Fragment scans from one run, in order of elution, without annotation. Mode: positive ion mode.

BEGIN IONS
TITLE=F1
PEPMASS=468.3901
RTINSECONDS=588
121.0957 201
133.0799 777
141.9526 222
152.1008 196
154.1168 213
155.1006 591
169.9973 252
170.1124 999
171.1152 197
172.1279 408
177.1074 486
195.1161 283
239.1455 204
245.2234 436
261.2178 254
263.2339 364
277.2119 265
279.2278 240
280.2594 271
283.1723 599
296.2545 292
300.1364 362
311.2915 245
318.2389 204
328.1318 201
328.3176 209
368.3512 755
466.4977 219
END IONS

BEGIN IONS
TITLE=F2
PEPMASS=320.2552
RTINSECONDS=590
123.0747 306
135.1127 223
135.9194 275
154.9968 343
155.0999 304
158.0050 206
159.1102 239
169.0139 579
191.9326 206
194.1140 269
200.8632 327
203.1375 252
203.8990 206
208.9397 210
213.8911 316
219.1708 999
220.1266 239
234.0863 223
248.0890 425
255.2291 504
256.2316 520
276.1925 254
278.1485 214
279.0902 287
298.2690 400
301.1415 466
318.2390 412
318.3146 387
END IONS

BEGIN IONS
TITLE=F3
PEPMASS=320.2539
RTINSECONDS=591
135.9214 563
142.0716 293
155.1010 392
155.9901 460
159.0742 258
161.0914 237
162.8282 331
168.0021 237
170.0059 242
171.9868 251
189.8590 361
190.8683 237
195.0311 239
197.0184 363
200.8627 385
203.1365 338
213.8902 289
215.8575 281
217.8570 244
219.1702 999
222.1074 242
235.8487 319
244.0476 368
255.2303 514
256.2341 260
257.1130 324
318.2390 610
320.2519 289
END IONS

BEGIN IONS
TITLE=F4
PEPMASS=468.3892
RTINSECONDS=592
125.0902 72
133.0798 233
141.9532 109
152.1022 108
153.0850 85
154.1179 81
155.1009 399
170.1123 999
172.1282 217
176.9257 76
177.1070 133
179.1383 98
194.1103 214
245.2224 238
261.2171 70
263.2335 197
279.2298 156
280.2607 301
283.1735 136
296.2553 207
300.1367 114
311.2939 75
328.1321 112
348.1593 74
368.3502 126
369.3528 103
438.3309 82
466.4994 108
END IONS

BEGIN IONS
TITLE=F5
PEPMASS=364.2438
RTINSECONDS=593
133.0791 31
151.0910 42
163.0695 27
170.1123 41
185.0750 56
194.1104 66
195.1182 219
222.1059 30
248.1597 31
263.2344 27
280.2599 29
281.2457 23
298.2711 32
301.1365 23
316.2234 77
318.2384 814
319.2411 153
320.2532 326
321.2569 70
324.3253 32
327.2685 50
349.2740 38
350.3007 28
361.2342 28
362.1938 33
362.2318 43
362.2657 25
364.2445 999
END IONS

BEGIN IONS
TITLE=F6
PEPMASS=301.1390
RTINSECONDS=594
119.0796 366
121.0954 556
133.0954 498
135.1116 601
136.0782 237
137.0896 363
147.1113 335
149.1268 254
153.1206 266
155.1013 517
156.1330 258
161.1271 252
169.1171 562
172.0338 999
184.1372 277
189.8605 512
191.1723 293
194.8626 217
199.8551 536
200.8633 422
204.9290 335
207.8710 240
211.0845 205
212.2332 610
215.8851 260
226.8690 237
229.0277 209
245.2215 233
END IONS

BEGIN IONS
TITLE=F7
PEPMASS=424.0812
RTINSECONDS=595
147.0856 26
149.0178 426
149.9708 107
150.0210 68
154.9967 23
169.0134 27
177.9662 111
178.9708 25
193.9613 107
217.9632 60
218.9643 26
219.9610 62
221.9567 999
222.9607 100
227.1965 38
239.1456 31
239.9678 127
245.9935 31
248.9445 278
249.0159 36
249.9454 33
256.2611 39
266.9554 86
278.0220 84
323.1731 38
324.3236 67
326.3034 39
397.2481 36
END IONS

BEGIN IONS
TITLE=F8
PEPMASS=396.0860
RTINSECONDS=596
149.0175 406
149.9712 296
150.0212 84
154.9959 66
158.1480 62
170.0028 79
177.9666 256
178.9692 55
193.9620 153
204.9558 110
205.9720 61
219.9608 76
221.9568 904
222.9610 152
227.1965 818
228.1994 205
239.9682 94
245.9921 71
248.9440 263
266.9558 70
278.2442 60
283.2609 67
296.2921 161
311.2920 999
312.2932 151
339.3235 346
340.3545 54
342.1467 56
END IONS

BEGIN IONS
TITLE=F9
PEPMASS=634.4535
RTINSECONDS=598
133.0799 189
147.0746 36
165.0862 130
177.1070 174
191.1018 30
193.1165 35
209.1126 110
220.1266 60
221.1343 46
247.2023 408
248.2051 80
263.2353 34
273.2193 75
279.2291 46
280.2612 49
291.2293 717
292.2316 186
302.2438 33
317.2462 32
318.2383 999
319.2418 198
320.2529 172
321.2568 38
334.2331 31
335.2552 66
336.2495 138
337.2526 42
491.2871 29
END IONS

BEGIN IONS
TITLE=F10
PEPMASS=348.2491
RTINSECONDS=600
117.0640 55
119.0805 73
133.9249 58
137.1013 151
147.1108 69
155.1004 154
172.8564 76
194.1114 53
222.1058 85
227.1955 281
228.1991 91
234.1080 68
236.1221 113
245.0587 309
247.0741 907
248.0775 210
249.0972 50
259.0490 56
263.0740 72
265.0881 101
276.1531 54
283.2591 90
284.2649 117
291.0646 999
292.0693 232
302.2424 108
309.0771 74
310.0811 63
END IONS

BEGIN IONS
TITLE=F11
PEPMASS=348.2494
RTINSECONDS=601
123.0752 85
123.1107 100
135.0749 81
137.1013 213
153.0850 108
157.0945 84
192.0609 112
210.1033 96
220.1259 83
227.1971 313
236.1195 94
245.0579 293
247.0402 75
247.0748 999
248.0398 85
248.0784 102
248.1221 94
265.0878 139
275.0978 85
283.2589 141
289.0714 75
289.1891 82
291.0651 760
292.0680 147
302.2427 328
303.2480 106
309.0779 172
346.3475 89
END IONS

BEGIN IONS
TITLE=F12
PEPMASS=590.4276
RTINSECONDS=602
133.0799 299
147.0751 50
149.0897 48
163.1058 47
165.0857 210
166.0882 48
177.1071 227
209.1127 116
210.1156 45
235.1285 52
247.2021 717
248.2049 108
253.1404 49
261.2196 47
263.2340 83
273.2195 71
279.2284 245
280.2603 125
291.2292 999
292.2324 200
296.2559 217
297.2583 68
302.2424 116
318.2375 101
335.2557 74
336.1820 56
383.2407 47
447.2579 85
END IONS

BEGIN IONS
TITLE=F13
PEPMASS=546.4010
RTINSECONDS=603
121.0592 78
133.0799 252
147.0753 39
149.0907 40
163.1061 29
165.0858 237
177.1069 193
193.1187 29
209.1130 152
210.1165 48
220.1265 60
221.1335 53
235.1295 30
247.2018 771
248.2056 160
261.2181 28
266.2827 27
271.1512 38
273.2191 52
291.2292 999
292.2331 169
302.2431 92
315.1790 56
318.2388 81
335.2542 61
359.2042 35
403.2312 115
404.2352 29
END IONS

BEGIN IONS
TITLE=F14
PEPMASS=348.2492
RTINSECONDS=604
112.0785 120
119.0801 191
123.1106 125
133.0946 118
135.0751 183
137.1016 127
139.1065 176
141.1204 131
153.0835 157
154.1190 125
162.0848 121
172.8548 127
190.8664 134
194.1117 179
219.1706 193
227.1959 129
234.1053 121
236.1226 350
245.0589 275
247.0744 999
248.0780 364
250.1389 235
283.2589 176
291.0652 916
302.2458 539
303.2488 183
309.0772 121
321.2166 148
END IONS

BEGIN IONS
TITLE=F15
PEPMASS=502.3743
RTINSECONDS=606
121.0588 50
133.0799 59
147.0752 53
149.0907 32
165.0856 99
170.1126 28
177.1067 64
209.1137 68
228.2281 73
239.2334 69
247.2025 207
248.2056 49
256.2607 75
264.2655 54
266.2815 378
267.2845 92
268.2973 999
269.2998 98
271.1505 38
291.2294 243
292.2317 56
302.2432 27
315.1766 27
318.2378 58
359.2055 58
380.3875 25
422.4360 47
500.4847 57
END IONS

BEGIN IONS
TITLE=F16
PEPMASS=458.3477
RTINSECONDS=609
121.0595 629
133.0796 445
147.0745 161
149.0906 180
163.1046 151
165.0856 977
166.0898 162
177.1071 205
209.1131 348
228.2282 999
229.2306 151
234.0879 278
240.1335 139
247.2027 964
254.1520 120
263.2321 133
270.2405 123
271.1522 122
277.2152 226
291.1138 162
291.2288 835
292.2305 152
315.1776 369
318.2378 176
335.1876 147
347.1755 197
455.2714 209
458.3493 149
END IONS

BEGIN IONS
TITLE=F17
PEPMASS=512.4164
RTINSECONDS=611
133.0800 999
134.0835 59
155.1019 60
170.1121 56
174.9457 63
176.9248 49
177.1070 835
178.1102 99
195.1184 66
215.9733 117
217.9523 52
221.1355 84
228.2269 68
239.1443 219
245.2228 67
263.2336 98
268.2946 56
269.3007 78
270.3033 53
279.2305 53
280.2601 107
283.1726 237
283.2592 100
327.1995 719
328.2045 124
508.5450 559
509.5493 521
510.5507 110
END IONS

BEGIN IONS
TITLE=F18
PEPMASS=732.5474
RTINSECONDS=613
133.0807 507
177.1071 999
194.1111 644
197.0447 283
226.0470 273
257.2448 235
263.2340 279
264.0240 252
277.2126 266
296.2548 263
302.2411 405
303.2461 299
318.2373 940
320.2545 280
332.2202 261
333.1729 258
334.2330 226
336.1800 338
336.2482 324
349.1653 242
351.1809 252
368.1706 263
369.1482 283
388.1528 296
405.1716 241
422.3227 646
633.4557 474
649.1478 290
END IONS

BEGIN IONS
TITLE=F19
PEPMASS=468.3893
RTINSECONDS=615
133.0800 999
134.0839 71
151.0909 48
155.1011 60
163.1427 45
170.1123 454
171.1162 74
171.1427 61
177.1069 468
194.9359 52
195.1177 134
227.1964 243
239.1451 209
245.2232 104
253.2227 74
254.1502 114
263.2335 75
270.2389 147
277.2133 61
279.2290 48
280.2612 90
283.1724 762
284.1764 107
288.2497 47
308.1986 152
309.2018 46
368.3510 52
466.4988 85
END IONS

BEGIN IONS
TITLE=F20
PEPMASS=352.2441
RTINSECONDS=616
128.1006 83
133.0947 98
136.0672 123
137.1010 268
147.1113 83
155.1007 92
165.1091 128
176.1000 84
192.0950 121
194.1103 999
195.1125 84
206.1095 88
210.1056 100
220.0894 92
222.1041 132
227.1971 152
236.1204 162
248.1221 168
254.8660 83
273.7935 97
275.1976 96
289.7869 81
297.1142 135
299.7842 177
349.1844 91
350.1924 100
350.2296 200
352.2455 177
END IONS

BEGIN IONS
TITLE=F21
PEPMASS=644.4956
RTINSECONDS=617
133.0797 56
155.1014 26
169.1899 20
177.1072 71
194.1109 19
206.1109 20
220.1263 40
245.2231 20
261.2184 23
263.2337 36
277.2133 28
279.2293 18
280.2607 59
281.2652 16
294.2389 17
302.2427 148
303.2466 31
318.2381 999
319.2418 166
320.2512 51
332.2174 32
334.2331 45
336.2480 70
346.2684 28
348.2489 24
350.2288 36
352.2440 16
512.9481 17
END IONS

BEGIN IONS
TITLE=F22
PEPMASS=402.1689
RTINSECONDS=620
140.9809 112
154.1154 57
154.9970 166
169.0122 201
171.9992 69
173.9993 56
181.0137 73
184.0167 78
197.1603 196
198.1641 68
199.0374 55
225.1550 132
236.0687 70
243.1671 96
254.2450 153
283.2599 895
284.2634 184
296.2934 89
297.2944 61
307.1605 64
311.2921 999
312.2952 247
328.1318 58
382.4036 183
383.4053 78
399.2692 109
399.3068 332
400.3096 87
END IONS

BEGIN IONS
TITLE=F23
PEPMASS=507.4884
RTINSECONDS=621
133.0797 21
135.1109 36
137.1266 21
142.1168 18
149.1270 38
156.1323 21
163.1427 40
170.1489 26
177.1591 21
184.1645 28
198.1808 37
219.2066 359
220.2099 56
237.2176 299
238.2209 41
239.2330 52
254.2447 999
255.2483 173
256.2595 115
257.2633 17
266.2814 185
267.2851 52
268.2972 746
269.3004 149
270.3044 18
318.2390 24
504.5143 64
505.5177 26
END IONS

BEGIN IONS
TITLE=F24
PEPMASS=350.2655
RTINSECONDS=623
109.0948 134
135.0745 97
137.1014 168
142.1174 75
150.0829 207
154.1162 135
155.1013 999
156.1025 84
170.0062 84
171.0951 98
172.1284 224
173.0082 75
173.1124 88
188.1227 106
194.1105 917
195.1165 74
222.1080 94
234.1076 83
236.1205 113
247.0744 138
248.1208 117
264.1534 82
265.0861 80
291.0662 120
299.7861 104
304.2582 165
346.3479 93
348.2154 120
END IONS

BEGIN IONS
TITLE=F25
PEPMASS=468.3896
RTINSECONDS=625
133.0801 999
154.1174 263
154.1536 596
155.1013 268
157.1171 275
170.1125 697
171.1450 267
177.1077 645
195.1186 164
204.9319 117
213.1799 116
227.1965 214
239.1459 188
257.2453 101
263.2346 135
267.2403 582
268.1671 365
268.2447 141
270.2404 136
270.2762 148
277.2143 154
279.2290 103
280.2614 145
282.2765 152
283.1722 273
335.1920 222
374.3039 107
466.5002 259
END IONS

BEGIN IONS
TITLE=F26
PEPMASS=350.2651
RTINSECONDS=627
117.0843 180
121.0957 288
128.1016 164
137.1023 581
139.1063 254
149.1277 167
155.1013 505
158.0040 172
172.1293 219
175.1430 204
180.0955 213
194.1111 999
195.1129 169
210.1055 265
222.1039 229
227.1965 411
236.1241 272
246.1447 229
247.8602 192
248.1227 492
275.8087 197
283.2590 167
285.2658 188
290.1694 188
291.0631 183
304.2574 679
307.3093 195
307.7979 204
END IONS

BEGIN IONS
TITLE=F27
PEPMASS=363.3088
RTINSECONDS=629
123.1098 103
129.0127 124
133.0818 105
149.0911 98
152.1397 85
157.0966 97
173.1259 85
173.9981 84
183.9937 77
194.1100 292
210.1054 204
220.1257 102
241.2114 122
244.1541 90
254.8673 115
256.2600 141
266.1262 114
280.1524 100
287.1382 78
296.8768 85
316.2216 144
318.2388 465
319.2411 235
320.2537 999
321.2558 260
327.2694 108
360.2241 81
361.1863 85
END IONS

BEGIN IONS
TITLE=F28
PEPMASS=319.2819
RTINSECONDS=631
121.0949 132
123.1114 122
133.9240 200
135.1101 201
135.9215 102
140.9818 103
142.1173 172
145.0949 131
147.1111 108
150.0850 112
151.1428 101
155.1013 225
169.0124 217
170.0049 169
183.9965 123
190.8662 109
217.1646 108
219.1694 582
220.1732 130
233.8507 191
244.0423 97
255.2283 999
256.2313 372
262.0551 141
270.2407 142
280.2949 97
303.1395 112
317.1928 119
END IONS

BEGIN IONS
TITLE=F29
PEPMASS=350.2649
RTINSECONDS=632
133.0939 261
137.1016 999
155.1011 465
159.0763 229
161.1260 443
165.1232 229
172.1277 566
180.0954 225
184.1062 325
186.8713 325
194.1113 639
198.1216 263
222.1048 354
224.1234 233
227.1952 254
234.1059 308
236.1210 745
247.0750 284
254.8623 259
262.1366 199
276.1556 333
291.0637 324
299.7820 301
304.2577 229
308.2913 197
347.1535 210
348.2502 199
350.2625 210
END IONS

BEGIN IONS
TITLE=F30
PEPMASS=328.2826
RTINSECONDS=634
121.0081 706
121.0954 443
125.0903 251
128.1007 232
133.0954 432
135.1114 662
139.1054 249
142.1170 281
147.1105 304
149.1270 676
151.1060 292
153.1223 226
161.1278 230
163.1426 542
165.1221 227
177.1585 237
179.1375 264
186.2165 376
191.1741 331
215.8845 879
217.8811 445
230.8624 293
240.2654 763
245.2223 293
247.2385 742
265.2484 412
282.2760 635
326.3762 999
END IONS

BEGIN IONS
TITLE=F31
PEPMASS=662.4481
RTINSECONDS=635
133.0799 346
165.0856 161
177.1072 441
194.1107 103
205.1025 225
206.1102 138
220.1266 306
221.1331 94
247.2022 609
248.2050 104
291.2292 999
292.2319 210
302.2427 287
318.2382 555
319.2418 138
320.2535 137
332.2166 103
334.2331 195
336.2490 279
350.2284 126
350.2649 292
364.2456 119
366.2599 331
495.2665 245
551.3290 275
552.3336 108
607.3923 99
662.4467 125
END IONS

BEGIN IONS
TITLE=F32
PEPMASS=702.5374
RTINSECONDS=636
133.0799 766
134.0836 96
147.0749 76
165.0856 99
175.0910 87
177.1070 999
178.1107 94
183.2059 57
194.1116 98
205.1031 155
219.1195 81
221.1341 238
247.2030 236
265.1631 58
273.2186 57
277.2153 57
283.1715 94
291.2294 528
292.2326 101
309.1893 70
318.2386 202
319.2408 57
320.2540 73
364.2449 107
366.2609 152
378.2250 61
459.2790 59
503.3072 273
END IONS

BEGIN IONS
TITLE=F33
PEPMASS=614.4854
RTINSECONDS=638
133.0802 752
134.0835 44
165.0858 131
175.0915 56
177.1069 759
178.1100 57
205.1025 104
209.1128 93
220.1270 48
221.1342 192
239.1449 51
247.2023 386
248.2048 46
265.1618 75
273.2201 52
283.1727 47
290.2060 70
291.2296 728
292.2335 76
318.2384 999
319.2417 173
320.2516 52
327.1989 67
335.2561 47
371.2263 83
415.2538 309
416.2562 91
447.2582 67
END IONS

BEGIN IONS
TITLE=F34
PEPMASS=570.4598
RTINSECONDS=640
121.0590 62
133.0800 999
134.0834 83
147.0750 51
165.0858 177
177.1072 812
178.1100 71
195.1186 60
205.1026 56
209.1134 138
221.1344 235
239.1448 56
247.2026 423
248.2061 56
266.2821 135
273.2179 37
283.1729 142
284.2927 173
285.2948 48
291.2293 555
292.2317 92
327.2001 124
335.2563 54
371.2266 503
372.2298 83
403.2332 143
504.5148 102
505.5185 62
END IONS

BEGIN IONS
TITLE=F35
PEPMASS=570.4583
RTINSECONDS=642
133.0800 999
134.0838 61
165.0858 172
177.1071 908
178.1103 72
195.1173 63
205.1028 53
209.1127 145
221.1341 171
239.1456 92
247.2022 436
248.2062 56
265.1624 59
266.2808 126
283.1729 141
283.2603 45
284.2917 149
285.2959 45
291.2296 609
292.2333 66
311.2932 67
327.1995 143
335.2565 45
371.2264 474
372.2301 78
403.2317 140
504.5150 129
505.5178 54
END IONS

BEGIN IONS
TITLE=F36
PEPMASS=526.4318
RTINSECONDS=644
121.0593 51
133.0799 999
134.0835 77
165.0857 154
177.1071 830
178.1111 73
195.1183 69
209.1126 97
221.1338 109
239.1449 169
247.2023 260
250.2498 57
251.2532 40
266.2823 32
283.1723 186
284.1749 37
291.2288 332
292.2320 35
315.1769 28
318.2398 30
327.1992 614
328.2028 101
359.2043 170
425.3737 41
426.3770 34
506.5308 47
522.4256 52
523.4305 49
END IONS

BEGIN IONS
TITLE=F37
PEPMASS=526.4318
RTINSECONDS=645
121.0589 64
133.0800 999
134.0835 67
147.0739 31
165.0857 208
177.1070 739
178.1107 113
194.1102 34
195.1179 71
205.1030 27
209.1131 137
221.1341 106
239.1454 196
245.2220 32
247.2021 290
250.2488 36
253.1399 28
263.2335 31
271.1519 30
283.1726 200
284.1774 28
291.2293 396
292.2308 47
318.2381 31
327.1995 716
328.2029 107
359.2045 163
506.5296 29
END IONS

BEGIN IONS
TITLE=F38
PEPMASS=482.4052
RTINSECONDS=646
133.0800 999
134.0837 63
151.0907 47
154.1170 44
165.0861 95
170.1122 50
177.1070 660
178.1105 84
195.1178 210
207.0277 108
209.1126 57
221.1336 54
223.0591 235
239.1452 299
247.2022 113
263.2333 47
267.2041 176
277.2133 57
281.0490 195
282.0505 45
283.1726 873
284.1746 142
291.2296 113
299.0602 61
315.1773 102
341.2787 74
355.0696 50
480.5142 973
END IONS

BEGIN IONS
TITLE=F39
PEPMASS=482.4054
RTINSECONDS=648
133.0800 606
134.0834 30
154.1166 29
165.0857 139
170.1121 32
177.1073 445
178.1106 35
184.1286 28
195.1182 120
207.0279 39
209.1125 79
221.1342 29
223.0600 46
239.1457 149
247.2024 193
263.2344 36
271.1536 29
277.2135 54
280.2600 28
281.0493 63
283.1727 515
283.2606 71
284.1762 85
291.2299 175
315.1784 117
316.1815 26
470.3470 37
480.5140 999
END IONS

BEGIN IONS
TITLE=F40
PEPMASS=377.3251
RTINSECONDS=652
133.0811 417
137.1016 492
170.0057 242
170.1137 158
177.1067 315
186.0155 171
190.0814 718
190.1548 149
195.1183 999
210.1058 125
220.1262 188
227.1970 187
238.0487 159
251.0421 271
255.2291 155
256.2604 188
270.2386 177
279.0977 127
284.2626 201
301.1656 205
302.1700 126
308.1992 174
318.2397 131
332.2184 761
333.2227 172
334.2344 296
340.3570 180
374.3765 162
END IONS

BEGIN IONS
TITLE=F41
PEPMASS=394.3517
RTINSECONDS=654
133.0800 454
149.0180 147
151.0911 250
156.0956 59
158.1486 560
169.0155 65
170.0063 82
177.1073 126
183.9976 61
184.0216 66
194.1102 83
195.1181 999
195.1818 94
206.1105 62
210.1048 87
217.0993 59
220.1268 115
227.1968 91
256.2612 208
261.2191 64
289.1381 60
295.2711 126
296.2932 59
335.1975 71
350.1782 61
361.3051 60
379.3137 140
391.2565 151
END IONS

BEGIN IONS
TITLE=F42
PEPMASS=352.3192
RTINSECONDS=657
109.0953 262
121.0953 567
133.0953 279
135.1108 370
137.1021 362
151.0907 273
153.1214 498
154.1175 216
163.1054 321
163.1429 211
169.1168 214
172.1114 604
179.1382 228
187.1429 240
194.1109 691
195.1136 269
195.1703 286
204.0831 999
209.1856 449
222.1055 233
225.1798 236
236.1215 478
248.1216 452
262.1381 214
275.1974 285
293.2075 219
349.1805 224
350.2268 427
END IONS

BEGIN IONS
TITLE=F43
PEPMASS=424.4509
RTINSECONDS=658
186.2168 6
255.2291 14
256.2603 102
257.2634 18
312.2886 6
318.1833 5
319.1870 7
324.3241 5
424.4510 999
END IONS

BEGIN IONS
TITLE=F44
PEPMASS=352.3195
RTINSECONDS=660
119.0801 234
121.0960 308
133.0947 279
135.1112 380
137.1011 475
149.1266 587
151.0917 342
151.1057 224
159.1115 262
163.1062 277
163.1424 333
167.1385 333
173.1285 289
194.1103 898
195.1700 321
198.0861 400
204.0820 460
222.1047 287
227.1968 250
234.1044 318
236.1216 999
251.1140 366
254.8674 267
272.8743 285
275.1976 296
293.2082 302
304.2590 250
349.1829 375
END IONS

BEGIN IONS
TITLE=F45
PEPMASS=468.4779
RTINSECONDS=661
133.0806 17
154.1169 24
155.1010 13
170.1122 51
171.1438 16
177.1086 11
226.2489 999
227.2526 159
228.2558 17
241.2125 290
242.2161 39
244.2602 318
245.2632 53
254.2812 507
255.2850 107
263.2345 13
269.2448 521
270.2472 99
272.2923 172
273.2959 34
277.2133 19
280.2606 18
283.1720 14
424.4501 12
466.4413 12
466.4987 38
466.5352 32
468.4777 256
END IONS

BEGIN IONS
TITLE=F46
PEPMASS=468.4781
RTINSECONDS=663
133.0800 49
154.1172 29
170.1124 101
171.1440 48
177.1074 25
226.2490 999
227.2519 135
241.2130 213
242.2164 54
244.2601 340
245.2225 29
245.2623 43
254.1503 42
254.2812 476
255.2846 83
256.1663 91
263.2333 22
269.2449 509
270.2463 97
272.2916 156
273.2968 30
277.2137 25
280.2605 37
466.3652 69
466.4396 20
466.4998 68
466.5363 41
468.4778 226
END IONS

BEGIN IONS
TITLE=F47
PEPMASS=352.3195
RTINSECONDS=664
133.0955 156
137.1017 605
145.0965 193
147.0753 184
150.0828 179
151.1055 245
161.1287 174
163.1074 160
164.8668 165
170.0058 158
177.0861 184
177.1224 180
186.0861 442
194.1108 553
195.1131 183
198.0872 475
212.1019 157
220.1280 209
236.1225 517
248.1218 377
254.1502 999
254.8654 158
275.1968 314
276.1563 165
290.8864 162
307.3061 161
349.1821 310
350.2291 493
END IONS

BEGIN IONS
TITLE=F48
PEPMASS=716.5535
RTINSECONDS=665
133.0800 712
134.0845 78
154.1165 97
175.0914 113
177.1070 999
178.1099 120
194.1103 108
194.9984 84
221.1340 291
265.1609 123
279.2292 89
280.2599 83
309.1896 81
318.2379 378
319.2408 74
332.2146 75
334.2332 110
336.2488 82
350.2291 80
364.2440 78
366.2607 174
374.3010 136
378.2244 104
424.4523 120
459.2821 87
503.3049 357
504.3119 116
523.4724 133
END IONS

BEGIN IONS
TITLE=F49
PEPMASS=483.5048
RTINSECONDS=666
133.0802 91
165.0872 19
168.1325 19
170.1126 39
172.1295 18
177.1069 37
194.1104 22
226.2485 141
227.1955 20
227.2517 27
239.1442 22
244.2597 56
245.2222 21
247.2015 20
256.2603 39
263.2334 26
277.2148 30
279.2293 26
280.2610 19
283.1725 80
283.2608 159
284.2638 27
291.2302 35
318.2379 21
371.7940 18
480.5144 999
481.5174 441
483.5052 785
END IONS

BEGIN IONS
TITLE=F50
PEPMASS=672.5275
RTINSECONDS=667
133.0800 904
155.1012 165
177.1070 999
194.1106 116
221.1343 204
245.2240 135
261.2176 167
263.2346 187
265.1616 99
277.2138 135
279.2289 121
280.2613 215
294.2416 99
302.2430 620
311.2909 94
318.2385 684
319.2415 120
334.2339 216
336.2491 98
348.2495 124
350.2287 235
350.2646 114
364.2439 275
366.2603 327
374.3014 112
378.2251 183
459.2811 336
460.2843 151
END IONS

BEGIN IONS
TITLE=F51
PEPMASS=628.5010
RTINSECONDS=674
133.0802 191
151.1422 42
155.1009 35
167.1387 33
172.1289 29
177.1071 134
194.1105 37
195.1328 111
220.1272 59
221.1335 44
245.2243 26
261.2190 40
263.2336 72
277.2129 56
279.2298 94
280.2614 66
288.2516 35
296.2562 47
302.2432 29
318.2384 999
319.2417 160
320.2527 42
332.2174 81
334.2333 154
336.2498 144
337.2517 29
415.2531 84
434.3155 28
END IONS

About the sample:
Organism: Aspergillus terreus
Acquired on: impact II
Study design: Aspergillus terreus NIH2624 was cultured in different media (AF6, YPD, EG:JM) to profile its metabolites. The design compares metabolite profiles across growth media.
Method: impact II
Medium: YPD
Strain: NIH2624
Extract: butanol
Title: Aspergillus terreus NIH2624 in different media
